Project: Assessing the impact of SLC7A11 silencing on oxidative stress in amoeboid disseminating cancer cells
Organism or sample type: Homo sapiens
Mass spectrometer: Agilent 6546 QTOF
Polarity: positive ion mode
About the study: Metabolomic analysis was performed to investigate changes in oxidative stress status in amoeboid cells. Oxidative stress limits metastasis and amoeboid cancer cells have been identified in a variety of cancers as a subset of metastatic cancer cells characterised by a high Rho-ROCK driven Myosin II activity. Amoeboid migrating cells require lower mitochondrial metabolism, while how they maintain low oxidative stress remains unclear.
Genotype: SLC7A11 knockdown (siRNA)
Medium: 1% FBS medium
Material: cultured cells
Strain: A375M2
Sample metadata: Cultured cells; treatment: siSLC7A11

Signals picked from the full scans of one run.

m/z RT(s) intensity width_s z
357.165 1066 5.2e3 9 -
516.303 1066 5.2e3 7 -
249.108 1067 1.7e4 6 1
307.223 1067 8.0e3 9 -
423.196 1068 1.3e4 6 1
539.207 1069 2.0e4 6 1
342.371 1069 1.7e4 5 1
310.233 1069 1.5e4 7 1
315.155 1069 1.3e4 7 1
590.452 1069 6.2e3 61 -
331.128 1069 5.6e3 7 -
371.144 1070 1.0e4 12 -
700.508 1070 5.5e3 6 1
682.352 1071 9.3e3 5 -
556.367 1071 8.4e3 72 1
417.279 1071 6.5e3 7 -
496.386 1071 5.7e3 8 -
407.165 1072 2.0e4 6 1
393.206 1072 6.2e3 97 -
434.228 1072 5.2e3 48 -
555.392 1073 1.3e4 44 -
285.202 1073 9.6e3 7 -
555.384 1074 1.7e4 38 1
373.254 1074 9.3e3 6 -
105.953 1074 7.0e3 39 -
363.138 1074 6.1e3 5 -
555.367 1075 2.5e4 55 -
329.228 1075 8.7e3 8 -
583.268 1076 1.1e4 6 1
609.331 1077 7.0e3 6 -
514.237 1077 5.3e3 13 1
337.233 1078 9.9e3 9 1
217.103 1078 7.3e3 85 -
507.216 1079 9.3e3 10 1
493.162 1079 6.7e3 8 -
437.190 1079 5.9e3 6 -
621.297 1080 7.8e3 31 1
369.259 1080 5.2e3 13 -
493.244 1081 1.4e4 5 2
457.151 1081 9.9e3 6 1
435.355 1081 7.3e3 5 1
300.288 1082 6.6e3 9 -
550.251 1083 1.7e4 6 1
528.268 1083 1.5e4 6 1
572.232 1083 7.8e3 5 1
1069.786 1083 6.4e3 58 -
249.181 1084 1.2e4 6 -
572.327 1084 5.3e3 21 1
945.673 1084 5.2e3 26 -
539.243 1085 2.0e4 8 1
381.259 1085 1.7e4 7 1
935.447 1085 1.2e4 5 1
385.340 1085 1.1e4 5 1
264.897 1085 9.3e3 197 -
425.285 1085 8.9e3 9 -
471.232 1085 8.0e3 6 2
945.648 1085 5.5e3 37 -
532.407 1086 5.8e3 31 -
520.248 1087 1.4e4 6 1
469.180 1087 7.8e3 13 -
643.278 1087 7.1e3 29 -
570.253 1087 6.5e3 6 1
431.337 1087 5.4e3 6 -
548.271 1088 1.9e4 6 1
526.289 1088 1.8e4 6 1
451.170 1088 1.6e4 5 1
494.320 1088 1.5e4 8 1
448.250 1088 8.4e3 12 1
268.298 1088 7.2e3 6 -
413.213 1089 5.2e3 6 -
555.391 1090 1.6e4 16 -
312.360 1090 1.5e4 5 1
303.154 1090 8.9e3 8 1
580.337 1090 7.0e3 6 -
783.569 1090 5.2e3 12 -
367.366 1091 8.7e3 6 -
357.144 1091 5.4e3 13 -
945.657 1091 5.3e3 9 1
879.515 1092 8.4e3 7 1
365.112 1092 8.3e3 6 -
773.397 1092 7.9e3 6 1
432.240 1092 6.8e3 30 -
475.362 1092 5.2e3 7 -
286.879 1093 7.3e3 112 -
1054.803 1093 5.5e3 4 -
283.261 1095 1.4e4 7 1
523.211 1095 1.1e4 6 1
422.260 1095 1.1e4 6 -
167.069 1096 2.6e4 7 -
337.102 1096 2.3e4 6 1
546.254 1096 1.7e4 6 -
853.512 1096 1.5e4 6 1
340.355 1096 9.4e3 5 -
427.386 1096 6.9e3 5 -
241.175 1096 6.5e3 7 -
355.083 1096 5.8e3 4 -
481.230 1096 5.3e3 5 -
400.340 1097 1.4e4 5 1
361.271 1097 1.2e4 6 -
337.160 1097 1.2e4 14 -
119.085 1097 8.1e3 6 -
149.059 1097 5.8e3 5 -
453.369 1097 5.8e3 6 -
713.434 1097 5.6e3 6 -
339.176 1098 2.1e4 17 1
839.283 1098 1.1e4 7 1
484.371 1098 7.1e3 5 -
483.196 1098 5.8e3 12 -
568.335 1098 5.3e3 6 -
459.130 1098 5.3e3 5 -
339.151 1098 5.2e3 8 -
599.234 1099 1.1e4 5 -
408.291 1100 1.2e4 5 1
357.182 1101 6.0e3 5 -
388.379 1101 5.7e3 42 -
407.165 1102 1.6e4 5 1
820.515 1102 1.4e4 44 1
673.205 1102 7.8e3 5 -
360.337 1102 6.2e3 11 -
533.361 1102 5.4e3 18 1
452.310 1102 5.3e3 12 -
944.660 1103 1.3e4 99 -
381.143 1103 7.4e3 7 -
439.170 1103 5.3e3 12 -
277.177 1103 5.2e3 12 -
282.277 1104 1.7e4 28 -
431.238 1105 1.5e4 44 -
372.363 1105 1.3e4 40 1
436.339 1105 1.2e4 17 -
315.154 1105 7.1e3 7 -
251.235 1105 6.2e3 28 -
389.170 1105 5.9e3 7 -
927.723 1106 9.4e3 16 -
365.191 1106 9.0e3 6 1
480.342 1106 8.1e3 33 -
433.338 1107 1.3e4 5 -
337.073 1107 5.6e3 6 -
322.345 1107 5.3e3 22 -
434.336 1108 8.1e3 45 1
544.336 1108 7.0e3 8 -
931.671 1108 5.6e3 93 -
456.318 1108 5.4e3 50 1
555.390 1109 1.6e4 15 -
653.357 1109 1.2e4 6 1
566.319 1109 9.1e3 6 1
426.355 1109 8.2e3 6 -
539.242 1109 5.7e3 7 -
771.453 1110 1.3e4 5 1
895.583 1110 7.8e3 6 -
360.337 1110 6.9e3 6 -
317.169 1110 5.7e3 6 -
555.378 1111 1.8e4 8 -
397.157 1111 9.1e3 6 -
1069.791 1111 6.2e3 32 -
530.355 1111 5.5e3 24 -
283.280 1111 5.4e3 30 -
223.110 1112 1.1e4 7 -
610.334 1112 7.8e3 8 -
502.291 1113 5.2e3 5 -
326.658 1114 1.3e4 4 -
326.636 1114 1.3e4 4 -
345.182 1114 1.3e4 6 -
326.679 1114 8.5e3 4 3
326.699 1114 7.8e3 4 -
609.331 1115 1.9e4 7 -
590.317 1115 6.7e3 8 1
508.372 1115 5.7e3 19 -
568.335 1115 5.6e3 8 -
625.306 1115 5.3e3 6 -
495.216 1116 6.6e3 5 -
502.323 1117 8.5e3 39 -
570.277 1118 8.0e3 11 1
550.286 1119 1.9e4 7 1
528.304 1119 1.4e4 6 1
353.134 1119 1.1e4 4 -
413.239 1119 8.4e3 27 -
945.657 1119 6.6e3 22 -
599.234 1119 6.6e3 5 -
387.287 1119 5.8e3 6 -
359.238 1120 1.7e4 6 1
573.168 1120 8.0e3 5 1
526.309 1121 5.2e3 30 -
302.142 1122 1.3e4 33 -
209.152 1122 1.2e4 7 1
548.291 1122 6.8e3 31 1
340.392 1122 5.2e3 6 -
416.371 1123 1.0e4 6 -
1054.810 1123 7.0e3 10 -
504.301 1123 6.8e3 10 1
242.283 1123 5.3e3 17 -
309.324 1124 6.9e3 5 -
436.339 1125 1.5e4 37 1
387.269 1125 6.2e3 7 -
871.524 1125 5.5e3 27 1
943.658 1126 2.1e4 43 -
930.672 1126 1.8e4 95 -
482.254 1126 7.6e3 52 -
566.318 1126 7.5e3 7 1
358.347 1126 6.7e3 26 -
527.254 1126 5.4e3 6 -
150.026 1127 2.4e4 46 -
544.336 1127 7.2e3 8 -
299.217 1127 6.7e3 7 -
343.243 1127 6.0e3 7 -
121.038 1128 6.3e3 38 -
481.251 1129 2.3e4 52 -
121.027 1129 2.2e4 32 -
381.143 1129 1.5e4 6 1
879.514 1130 2.4e4 6 1
897.524 1130 1.3e4 6 1
381.086 1130 7.2e3 7 -
343.130 1130 6.9e3 6 -
755.385 1130 6.9e3 6 -
756.390 1130 5.9e3 5 -
399.097 1130 5.7e3 5 -
149.030 1131 2.0e4 55 -
247.071 1131 1.4e4 8 -
413.240 1131 1.1e4 8 -
393.288 1131 9.2e3 34 -
105.033 1131 8.4e3 7 -
189.014 1131 6.7e3 31 -
280.161 1131 6.2e3 49 -
261.087 1131 6.1e3 6 -
340.392 1132 2.2e4 5 1
397.138 1132 1.1e4 6 1
581.253 1132 9.0e3 8 1
367.128 1133 2.1e4 5 1
542.317 1133 9.5e3 8 1
757.403 1133 9.3e3 5 1
226.950 1133 9.0e3 68 -
333.313 1133 5.9e3 46 -
520.336 1134 7.1e3 9 1
544.296 1135 6.0e3 7 1
547.247 1136 9.5e3 6 -
481.400 1136 7.2e3 10 -
885.518 1137 2.2e4 6 1
119.085 1137 9.9e3 6 -
666.233 1137 8.6e3 6 1
734.221 1137 7.0e3 6 -
533.223 1137 6.4e3 6 -
519.347 1137 6.0e3 7 -
387.088 1137 5.8e3 7 -
347.180 1138 1.3e4 7 1
301.151 1138 6.1e3 12 -
268.298 1139 1.2e4 4 -
369.381 1139 8.3e3 21 -
251.124 1139 7.7e3 6 -
504.276 1140 8.0e3 7 1
337.117 1140 5.6e3 4 -
475.321 1141 1.5e4 9 1
457.151 1141 1.1e4 6 1
556.396 1141 5.3e3 7 -
437.212 1142 7.6e3 10 -
413.238 1142 5.4e3 10 -
435.168 1142 5.3e3 5 -
311.292 1143 1.2e4 5 -
556.452 1143 9.5e3 6 1
426.340 1144 8.8e3 7 1
428.370 1144 8.8e3 10 -
451.191 1144 5.4e3 5 -
200.199 1145 6.1e3 7 -
409.235 1145 5.7e3 6 -
382.314 1146 8.7e3 7 1
241.176 1146 6.8e3 6 -
472.227 1146 5.7e3 5 -
659.254 1146 5.7e3 6 -
354.407 1147 2.3e4 5 1
255.191 1147 7.8e3 6 -
539.315 1147 5.4e3 7 -
642.235 1148 1.3e4 7 1
321.261 1148 7.0e3 6 -
778.208 1148 6.1e3 6 -
513.340 1148 5.8e3 20 1
1081.542 1149 1.4e4 5 1
509.224 1149 1.3e4 6 1
1103.524 1149 1.1e4 5 1
1059.561 1149 1.0e4 4 1
710.223 1149 9.4e3 7 1
1125.506 1149 6.8e3 4 1
491.357 1149 5.7e3 18 -
846.193 1149 5.3e3 5 -
351.176 1150 2.1e4 14 1
713.330 1150 5.9e3 13 -
324.193 1150 5.3e3 5 -
618.312 1151 1.6e4 7 1
570.362 1151 1.2e4 31 -
232.110 1151 6.4e3 5 -
611.242 1151 5.4e3 5 -
596.331 1152 1.5e4 7 1
439.228 1152 1.4e4 15 1
592.333 1152 6.0e3 9 -
671.301 1152 5.3e3 14 -
199.110 1153 5.3e3 5 -
679.426 1154 6.2e3 7 1
319.222 1155 1.9e4 8 1
465.243 1155 8.7e3 5 -
927.723 1155 6.0e3 7 -
506.284 1156 6.5e3 6 -
363.175 1156 6.0e3 7 -
451.227 1157 2.4e4 5 1
497.218 1157 1.1e4 6 -
528.267 1157 6.8e3 5 1
444.402 1158 8.3e3 5 -
843.363 1158 6.2e3 8 -
717.430 1159 2.0e4 6 1
305.173 1160 1.8e4 12 1
837.341 1160 7.5e3 6 -
381.143 1160 6.5e3 11 -
419.085 1160 5.3e3 12 -
273.147 1161 2.5e4 5 1
185.131 1161 7.9e3 7 -
157.100 1161 6.7e3 6 -
209.095 1162 2.2e4 5 -
741.408 1162 1.7e4 5 1
243.134 1162 1.6e4 7 -
389.380 1162 5.4e3 22 -
509.430 1162 5.3e3 6 -
373.213 1163 7.4e3 6 -
793.314 1163 6.6e3 6 1
315.155 1163 6.5e3 8 -
143.084 1164 1.9e4 7 -
504.303 1164 1.6e4 20 1
128.061 1164 9.8e3 8 -
343.128 1164 7.9e3 10 -
508.336 1164 6.7e3 13 -
482.321 1165 1.5e4 18 1
227.105 1165 1.1e4 7 -
231.136 1165 8.3e3 6 -
526.285 1165 8.1e3 20 1
530.319 1165 6.8e3 12 1
219.173 1165 5.7e3 8 -
291.192 1165 5.7e3 7 -
199.110 1166 2.4e4 7 -
413.191 1166 8.9e3 9 1
435.196 1166 8.9e3 5 -
245.152 1166 8.8e3 19 -
171.115 1166 6.2e3 7 -
521.203 1166 6.2e3 5 -
594.313 1167 2.4e4 8 1
572.331 1167 2.0e4 10 1
677.368 1167 1.1e4 7 1
259.131 1167 7.4e3 7 -
445.310 1167 7.3e3 12 -
589.250 1167 6.8e3 5 -
576.461 1167 6.5e3 39 -
668.250 1167 6.5e3 7 -
441.294 1167 5.9e3 19 -
415.281 1168 2.4e4 5 1
584.484 1168 1.4e4 5 1
564.334 1168 1.4e4 13 1
415.207 1168 1.3e4 8 1
535.240 1168 7.8e3 6 -
1133.572 1168 6.6e3 4 -
736.236 1168 5.6e3 6 -
415.298 1168 5.3e3 10 -
419.201 1170 1.1e4 9 1
477.206 1170 6.9e3 4 -
795.537 1170 5.4e3 18 -
249.183 1171 1.8e4 6 1
189.126 1171 9.5e3 7 -
633.249 1171 5.5e3 10 -
493.237 1172 2.5e4 7 1
495.296 1172 1.2e4 23 1
282.277 1172 8.9e3 31 -
562.316 1172 6.1e3 5 -
270.278 1172 5.8e3 15 -
538.441 1173 2.6e4 9 -
352.244 1173 2.5e4 6 1
313.233 1173 1.3e4 18 1
866.645 1173 7.5e3 4 1
837.340 1173 6.2e3 7 -
270.241 1174 6.9e3 4 -
457.274 1175 6.7e3 6 -
318.239 1175 6.2e3 13 -
235.131 1177 2.3e4 7 1
556.271 1177 9.6e3 5 -
577.200 1177 8.7e3 5 1
793.315 1177 7.0e3 5 1
598.294 1177 5.2e3 4 -
203.105 1178 2.6e4 7 1
315.134 1178 2.0e4 7 1
813.562 1178 1.2e4 9 1
471.290 1178 9.2e3 9 1
179.105 1178 8.6e3 7 -
322.235 1178 8.2e3 8 -
175.110 1178 5.8e3 6 -
277.178 1179 2.1e4 7 1
435.196 1179 1.5e4 6 1
575.331 1179 1.0e4 6 1
927.383 1179 7.2e3 8 1
845.518 1179 5.8e3 6 1
692.356 1180 6.4e3 4 -
595.238 1180 6.3e3 7 -
575.212 1180 6.2e3 5 -
498.254 1181 1.0e4 9 1
539.441 1181 7.8e3 12 -
367.164 1181 7.0e3 14 -
773.358 1181 6.7e3 4 1
841.348 1182 6.7e3 9 1
345.183 1182 5.2e3 11 -
